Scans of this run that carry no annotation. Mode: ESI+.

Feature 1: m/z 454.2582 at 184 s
+++ (> 25 %): 89.0602 133.0848 177.1120 305.1573 349.1870 393.2076 437.2330 449.2381 454.2545 | ++ (5–25 %): 87.0417 90.0654 101.0591 144.0773 166.0879 175.0942 181.0923 188.1047 195.1255 203.1082 236.1436 239.1513 247.1333 261.1284 269.1486 273.1318 291.1624 324.1236 350.1848 361.1807 389.1336 405.2119 432.2408 443.2664 451.2226 452.2775

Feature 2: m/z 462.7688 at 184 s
+++ (> 25 %): 89.0609 133.0853 437.2392 440.2239 454.2582 | ++ (5–25 %): 87.0453 145.0917 177.1118 188.1004 221.1384 233.0730 247.1309 258.0801 261.1267 263.0795 269.1523 277.0952 291.1608 305.1530 321.6649 335.6830 349.1824 365.1871 393.2121 405.2054 432.2422 438.2475 443.2789 449.2341 454.7520

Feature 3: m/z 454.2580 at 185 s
+++ (> 25 %): 89.0598 133.0846 166.0888 177.1145 194.1048 221.1345 305.1567 349.1845 393.2069 437.2386 449.2349 454.2564 | ++ (5–25 %): 101.0603 133.0536 144.0770 145.0866 150.0812 189.1111 203.1085 216.1169 239.1441 261.1302 269.1308 283.1746 357.2013 410.2309 443.3004 450.2373 451.2185 452.1841 452.2647

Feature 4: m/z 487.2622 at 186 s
+++ (> 25 %): 487.2624 | ++ (5–25 %): 476.2691 484.2533 484.7552 | + (≤ 5 %): 89.0596 133.0852 177.1118 225.1230 233.0690 247.1358 313.1733 349.1804 393.2163 405.2166 437.2395 462.2430 476.7751 477.2791 481.2578 485.2564 485.7596

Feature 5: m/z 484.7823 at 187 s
+++ (> 25 %): 89.0602 133.0841 177.1113 476.2714 476.7711 | ++ (5–25 %): 101.0580 144.0748 163.0262 181.0968 189.0442 221.1338 224.1141 239.1555 251.0816 269.1456 291.1662 313.1730 313.6842 331.1810 343.1674 357.7028 362.1806 379.7153 405.2122 425.2055 437.2317 449.2234 450.2418 462.2390 462.7463 463.2458 465.2809

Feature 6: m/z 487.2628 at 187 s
+++ (> 25 %): 487.2632 | ++ (5–25 %): 484.2513 484.7545 | + (≤ 5 %): 89.0607 133.0854 166.0904 172.0870 177.1132 247.1394 269.1496 291.1572 305.1560 309.1149 313.6715 349.1854 357.1985 393.2146 437.2311 449.2314 462.2380 476.2703 476.7658 477.2681 485.2559

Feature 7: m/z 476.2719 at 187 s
+++ (> 25 %): 89.0603 133.0866 | ++ (5–25 %): 87.0426 101.0589 107.0719 131.0722 145.0812 166.0966 177.1137 188.1022 189.1090 203.1073 210.1159 217.1019 221.1332 247.1365 261.1283 269.1449 291.1571 305.1566 313.1758 349.1822 371.2358 393.2065 405.1958 437.2332 438.2437 450.2327 465.7791 476.2670 | + (≤ 5 %): 155.0900 236.1429 270.1499 350.1879 473.2291

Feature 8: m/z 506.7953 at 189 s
+++ (> 25 %): 89.0598 133.0866 181.0496 498.2834 | ++ (5–25 %): 134.0873 140.0467 166.0872 177.1100 189.0475 199.0715 210.1172 225.1266 233.0658 239.1525 251.0784 261.1119 263.0778 269.1617 277.0999 305.1608 313.1747 321.1251 343.1043 349.1815 393.1996 405.2080 437.2392 449.2404 454.2554 485.2626 493.2587 495.8013 498.7892 505.2368

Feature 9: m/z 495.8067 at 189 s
+++ (> 25 %): 89.0599 133.0865 151.0375 177.1131 185.0807 405.2104 437.2340 449.2332 481.2621 493.2663 494.2466 | ++ (5–25 %): 144.0789 145.0836 169.0514 172.0929 188.1018 203.1029 217.0982 225.1251 227.1417 236.1465 269.1411 279.1370 283.1756 291.1606 295.0849 305.1531 313.0912 349.1862 361.1861 379.2096 393.2089 454.2470 476.2742 487.2919

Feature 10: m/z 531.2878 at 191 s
+++ (> 25 %): 531.2883 | ++ (5–25 %): 528.2791 528.7797 529.2812 | + (≤ 5 %): 87.0436 89.0608 133.0867 144.0757 166.0891 177.1102 207.0518 221.1539 251.0744 261.1245 277.1366 305.1602 313.1778 321.1185 349.1794 393.2421 405.2054 437.2320 481.2579 520.2974 520.7997 521.3019 525.2947 528.8614 529.7822

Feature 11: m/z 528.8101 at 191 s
+++ (> 25 %): 89.0601 133.0868 181.0512 349.1839 520.2997 520.7982 | ++ (5–25 %): 87.0453 145.0140 149.0972 163.0271 188.1006 189.0464 203.1122 217.1086 225.1219 233.0643 265.1644 291.1640 303.1120 305.1516 327.1992 393.2067 396.7050 409.1812 437.2233 438.2352 493.2667 507.2897 517.8211 521.3007 526.8222

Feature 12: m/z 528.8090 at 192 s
+++ (> 25 %): 89.0586 133.0845 177.1122 349.1843 393.2141 437.2335 481.2635 506.2641 520.2967 520.7910 525.2794 | ++ (5–25 %): 134.0926 163.0265 173.0814 181.0496 185.0743 207.0561 217.0845 221.1364 269.1455 291.1593 307.1093 335.1895 374.1833 493.2707 506.7695 509.8138 521.7733

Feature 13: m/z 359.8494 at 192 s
+++ (> 25 %): 359.8508 | ++ (5–25 %): 89.0596 125.0598 129.1125 145.0239 151.0327 181.0404 181.0896 184.0744 199.0188 199.0840 207.0490 207.0789 233.0718 237.0901 239.0850 244.0983 251.1202 255.0991 263.1042 277.0953 281.0805 282.0781 304.0583 311.1236 315.1223 326.0899 339.0065 341.2076 343.1728 358.2426

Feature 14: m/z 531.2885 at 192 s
+++ (> 25 %): 531.2883 | ++ (5–25 %): 520.3003 528.2806 528.7809 | + (≤ 5 %): 87.0443 89.0616 133.0851 145.0892 163.0269 177.1152 178.1161 189.0405 207.0555 210.1162 221.1355 269.1476 313.6799 331.1755 335.6908 349.1840 393.2039 437.2285 450.2484 481.2631 520.7985 521.3043 525.2910 526.2933 529.2813 529.7763

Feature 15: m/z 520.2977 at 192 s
+++ (> 25 %): 89.0599 133.0850 177.1144 210.1173 437.2322 520.2996 | ++ (5–25 %): 87.0449 90.0619 134.1016 145.0869 166.0893 172.0882 178.1119 188.1036 216.1209 221.1330 225.1220 247.1340 265.1464 292.1623 305.1579 313.1767 349.1803 350.1834 357.2159 361.1811 393.2115 419.2229 449.2492 476.2996 481.2624 493.2602 494.2795 498.7812 509.2967 510.2831

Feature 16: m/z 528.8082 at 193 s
+++ (> 25 %): 89.0599 133.0853 177.1145 520.2996 520.8002 | ++ (5–25 %): 124.0820 175.1014 181.0519 189.1120 203.1150 207.0540 210.1151 258.1639 265.1563 305.1475 321.0904 321.1621 330.1603 337.8284 393.2038 404.7626 419.2198 427.2394 449.2315 481.2661 496.1489 506.2701 509.2960 518.3261 521.3025 525.2835 527.1459 527.2314

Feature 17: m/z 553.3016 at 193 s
+++ (> 25 %): 553.3018 | ++ (5–25 %): 542.3105 550.2923 550.7933 551.2941 | + (≤ 5 %): 89.0588 133.0883 134.0916 177.1133 181.0529 188.1053 207.0532 221.1394 247.1362 251.0786 262.1353 277.1005 283.1695 291.1625 349.1904 362.1875 379.2128 423.7386 437.2376 448.0794 481.2570 493.2568 520.2917 520.7939 525.2911 537.2903 542.8160 543.3136 543.8139 551.2299 551.7990

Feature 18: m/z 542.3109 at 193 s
+++ (> 25 %): 89.0596 133.0852 177.1118 291.1613 542.3057 | ++ (5–25 %): 87.0452 175.1065 178.1117 189.0915 210.1168 225.1208 236.1425 238.1272 239.1484 247.1305 258.1609 259.1572 265.1641 332.7074 348.2038 349.1868 361.1885 377.7770 393.2011 394.2114 419.2132 437.2335 438.2338 481.2638 482.2483 493.2596 520.3034 525.2913 526.2949 537.2878 539.2800

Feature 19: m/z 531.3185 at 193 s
+++ (> 25 %): 89.0592 133.0848 177.1127 | ++ (5–25 %): 87.0447 90.0644 101.0581 145.0853 175.0992 189.1115 192.1154 214.1274 221.1398 239.1475 258.1533 265.1612 283.1704 302.1779 321.1925 327.2023 371.2289 520.3020 528.2756 528.7883 529.2852 | + (≤ 5 %): 124.0833 155.0993 170.1035 215.1276 240.1686 249.1523 280.1739 309.1961 313.1736 324.2005 459.2846 463.8898

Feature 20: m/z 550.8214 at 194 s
+++ (> 25 %): 89.0594 133.0827 177.1100 233.0677 251.0811 525.2791 542.3098 542.8118 | ++ (5–25 %): 135.1022 188.1017 207.0589 225.1130 260.1368 277.1019 291.1589 335.1882 349.1832 351.1678 365.1412 375.1941 393.2120 409.2021 437.2307 445.2524 505.6112 520.2911 521.2906 528.2827 549.2525

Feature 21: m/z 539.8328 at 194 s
+++ (> 25 %): 89.0602 133.0871 177.1116 | ++ (5–25 %): 101.0618 131.0748 153.0699 164.1050 167.0694 189.1211 195.1264 203.1086 215.1270 225.1241 247.1318 254.1350 261.1283 285.0823 291.1638 305.1520 335.1913 349.1819 379.2140 387.2081 393.2070 423.2347 437.2404 449.2385 481.2694 493.2515 525.2862 531.3181 531.8250 532.3206 537.2866 538.2787

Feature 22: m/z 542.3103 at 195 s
+++ (> 25 %): 89.0595 133.0866 177.1145 537.2932 | ++ (5–25 %): 87.0453 90.0628 101.0613 175.0965 194.1015 214.1229 216.1163 221.1362 231.1249 269.1722 283.1755 305.1682 305.2047 319.1004 327.1909 335.1827 349.1833 357.1939 357.7033 393.2079 394.1998 427.2162 435.0996 437.2363 449.2372 481.2642 482.2726 493.2634 509.3039 520.3116 525.2873 531.8243

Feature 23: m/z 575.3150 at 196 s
+++ (> 25 %): 575.3146 | ++ (5–25 %): 564.3253 572.3049 572.8077 | + (≤ 5 %): 89.0593 133.0842 175.0928 177.1124 221.1444 231.1304 251.0778 255.1487 262.1119 277.0989 277.1611 291.1631 321.1316 335.1299 405.2103 422.1978 437.2460 467.2664 481.2522 493.2610 498.7773 537.2879 557.3030 564.8206 565.3182 565.8256 573.3087 573.8076

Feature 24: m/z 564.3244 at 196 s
+++ (> 25 %): 89.0602 133.0875 177.1140 481.2528 537.2966 564.3223 | ++ (5–25 %): 87.0465 107.0711 134.0887 172.0895 181.0911 203.1078 219.1190 221.1418 225.1212 239.1532 247.1301 269.1471 313.1747 317.1544 349.1859 393.2077 437.2305 438.2437 456.3041 493.2684 494.2498 525.2418 525.2993 553.8306 562.2952 562.3450

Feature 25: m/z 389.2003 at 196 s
+++ (> 25 %): 89.0613 389.2006 | ++ (5–25 %): 109.0607 137.0563 139.0846 159.0348 181.0335 189.0442 192.1218 196.0811 203.9885 229.1430 239.1120 251.0783 256.0118 263.1671 285.0721 297.0182 315.1092 365.1779 379.1472 387.1508 387.1948

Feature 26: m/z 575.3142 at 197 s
+++ (> 25 %): 575.3151 | ++ (5–25 %): 572.3071 572.8129 573.3134 | + (≤ 5 %): 89.0585 90.0638 133.0858 166.0955 177.1128 189.0381 195.1268 215.1341 227.1379 277.0963 305.1585 335.1946 391.1798 437.2346 481.2559 525.2880 537.2769 555.3163 564.3219 564.8237 565.3273 565.8312 569.3153 571.6294 573.8038

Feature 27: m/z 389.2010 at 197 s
+++ (> 25 %): 389.2003 | ++ (5–25 %): 103.0521 111.0410 117.0879 127.0866 133.0661 145.0172 177.1056 183.0366 191.0657 203.0858 207.0541 224.0758 225.0608 248.9889 251.0866 282.9204 301.1418 311.0813 314.1422 321.1176 326.1894 329.0999 359.1479 365.1199 373.1602 387.2126 | + (≤ 5 %): 189.0989 256.0656

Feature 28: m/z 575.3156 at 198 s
+++ (> 25 %): 575.3136 | ++ (5–25 %): 89.0600 133.0853 177.1113 564.3217 572.3063 572.8137 573.3202 | + (≤ 5 %): 101.0568 107.0709 111.0933 177.1380 189.1117 221.1399 222.1414 233.0670 258.1505 265.1676 282.1559 302.1772 327.2002 349.1823 353.2272 371.2235 415.2551 434.1096 437.2402 503.3137 507.8274 525.2872 537.2866 547.3405 550.7910 564.8248 565.3299 573.0380

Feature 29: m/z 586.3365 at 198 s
+++ (> 25 %): 89.0602 133.0845 586.3390 | ++ (5–25 %): 99.0469 151.0872 177.1120 181.0490 194.1080 219.1201 243.0880 247.1345 261.1275 269.1462 277.1354 303.0254 305.1612 313.6719 320.0792 349.1845 357.6826 361.1869 379.2118 401.2160 432.9692 437.2131 449.2429 481.2582 493.2408 525.2872 569.3137 581.3108 583.2974 583.8239

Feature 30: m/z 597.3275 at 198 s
+++ (> 25 %): 597.3289 | ++ (5–25 %): 586.3356 594.3192 594.8295 595.3173 | + (≤ 5 %): 89.0646 133.0853 144.0775 159.0762 207.0514 262.1521 283.1736 293.1578 304.0273 309.2024 335.1854 357.1962 393.2085 418.1172 430.2663 443.1474 445.7457 450.2386 481.2686 525.2869 533.8127 535.0744 537.2854 543.3209 544.3535 549.4767 569.3154 586.8499 587.3399 587.8525 595.1830
